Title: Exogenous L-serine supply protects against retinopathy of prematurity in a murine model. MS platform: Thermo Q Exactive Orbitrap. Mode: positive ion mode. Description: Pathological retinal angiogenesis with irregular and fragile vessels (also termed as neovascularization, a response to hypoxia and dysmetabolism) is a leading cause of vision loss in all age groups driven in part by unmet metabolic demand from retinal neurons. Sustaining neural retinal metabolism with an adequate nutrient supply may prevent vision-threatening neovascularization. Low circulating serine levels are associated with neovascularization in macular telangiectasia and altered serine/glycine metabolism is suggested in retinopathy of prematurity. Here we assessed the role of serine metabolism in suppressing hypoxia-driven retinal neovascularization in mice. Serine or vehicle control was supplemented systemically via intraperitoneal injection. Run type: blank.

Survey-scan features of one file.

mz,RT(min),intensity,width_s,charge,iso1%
83.0860,16.97,6.7e3,106,-,-
135.1013,17.00,6.9e3,130,-,-
132.0473,17.02,7.3e3,157,-,-
145.0130,17.04,2.6e4,15,-,-
98.0603,17.07,7.7e3,52,-,-
107.0857,17.07,6.5e3,12,-,-
319.8874,17.09,1.4e4,12,-,-
336.9140,17.13,3.0e4,15,-,-
341.8695,17.13,1.2e4,17,-,-
134.1173,17.13,7.0e3,34,-,-
84.7680,17.13,6.6e3,27,-,-
105.0741,17.13,6.1e3,85,-,-
259.1895,17.13,6.1e3,7,-,-
180.9033,17.18,6.8e3,143,-,-
145.0135,17.23,2.5e4,14,-,-
356.2897,17.23,1.0e4,103,-,-
399.1436,17.23,8.2e3,59,-,-
73.0653,17.23,7.2e3,100,-,-
118.0319,17.23,6.7e3,29,-,-
124.1120,17.23,6.7e3,17,-,-
316.2836,17.27,6.5e3,105,-,-
161.1280,17.32,6.3e3,11,-,-
144.9507,17.36,2.5e4,25,-,-
217.9495,17.36,8.8e3,192,-,-
247.1078,17.39,4.6e4,87,-,-
188.1150,17.39,1.5e4,11,-,-
375.2229,17.39,9.5e3,12,-,-
246.1552,17.39,9.0e3,88,-,-
184.0599,17.39,6.2e3,68,-,-
145.0139,17.41,2.4e4,10,-,-
84.7677,17.41,6.7e3,19,-,-
151.0112,17.43,1.0e4,194,-,-
322.8465,17.43,6.7e3,90,-,-
78.3681,17.43,6.6e3,22,-,-
279.1006,17.43,6.5e3,73,-,-
298.0208,17.43,6.3e3,40,-,-
215.1570,17.43,6.0e3,29,-,-
105.9536,17.46,4.4e4,16,-,-
117.1023,17.46,2.0e4,244,-,-
439.1412,17.46,6.6e3,21,-,-
259.1895,17.46,6.5e3,83,-,-
399.3459,17.50,7.8e3,153,-,-
72.0449,17.50,6.3e3,19,-,-
170.1535,17.50,6.1e3,8,-,-
198.9427,17.52,2.1e4,233,-,-
175.1436,17.52,6.5e3,21,-,-
264.0851,17.52,6.1e3,51,-,-
177.0572,17.55,6.0e3,23,-,-
144.9498,17.57,2.5e4,18,-,-
218.9835,17.57,1.7e4,121,-,-
141.0506,17.59,1.1e4,254,-,-
97.0399,17.59,6.6e3,57,-,-
280.2626,17.59,6.2e3,23,-,-
304.2474,17.59,6.1e3,37,-,-
225.0974,17.62,1.5e4,244,-,-
242.9065,17.62,6.3e3,21,-,-
147.1124,17.68,1.0e4,290,-,-
130.0609,17.71,6.5e3,59,-,-
78.3682,17.71,6.5e3,29,-,-
242.1046,17.73,6.1e3,32,-,-
133.0969,17.75,6.8e3,25,-,-
221.8967,17.75,6.7e3,92,-,-
159.1124,17.78,7.6e3,10,-,-
125.0902,17.78,7.3e3,48,-,-
320.2422,17.78,7.1e3,87,-,-
104.0371,17.80,6.1e3,62,-,-
144.9508,17.82,2.2e4,17,-,-
145.0135,17.87,2.6e4,10,-,-
74.1084,17.87,1.2e4,51,-,-
276.9199,17.89,1.9e4,196,-,-
134.1173,17.89,1.7e4,25,-,-
391.9594,17.89,7.9e3,203,-,-
382.3151,17.89,7.8e3,58,-,-
220.9247,17.92,3.8e4,286,-,-
164.1277,17.92,3.6e4,21,-,-
116.0020,17.92,3.0e4,232,-,-
299.0188,17.92,7.6e3,98,-,-
300.8842,17.92,6.8e3,35,-,-
144.9498,17.94,2.5e4,24,-,-
74.0853,17.94,1.3e4,33,-,-
282.0509,17.94,9.0e3,83,-,-
84.7682,17.94,7.0e3,37,-,-
288.2020,17.94,6.1e3,90,-,-
112.0758,17.96,6.8e3,105,-,-
311.2612,17.96,6.6e3,22,-,-
365.0474,17.99,1.5e4,98,-,-
219.8985,17.99,8.7e3,164,-,-
124.1120,17.99,7.8e3,46,-,-
200.0077,17.99,6.2e3,86,-,-
98.0603,17.99,6.1e3,22,-,-
74.0857,18.01,1.1e4,8,-,-
134.0809,18.01,6.0e3,51,-,-
123.0552,18.03,4.7e4,28,-,-
74.0718,18.03,3.2e4,25,-,-
255.0966,18.03,1.8e4,26,-,-
304.2472,18.05,6.3e3,32,-,-
265.0336,18.05,6.3e3,47,-,-
222.0241,18.05,6.0e3,42,-,-
298.9017,18.08,1.5e4,203,-,-
118.0319,18.08,6.8e3,90,-,-
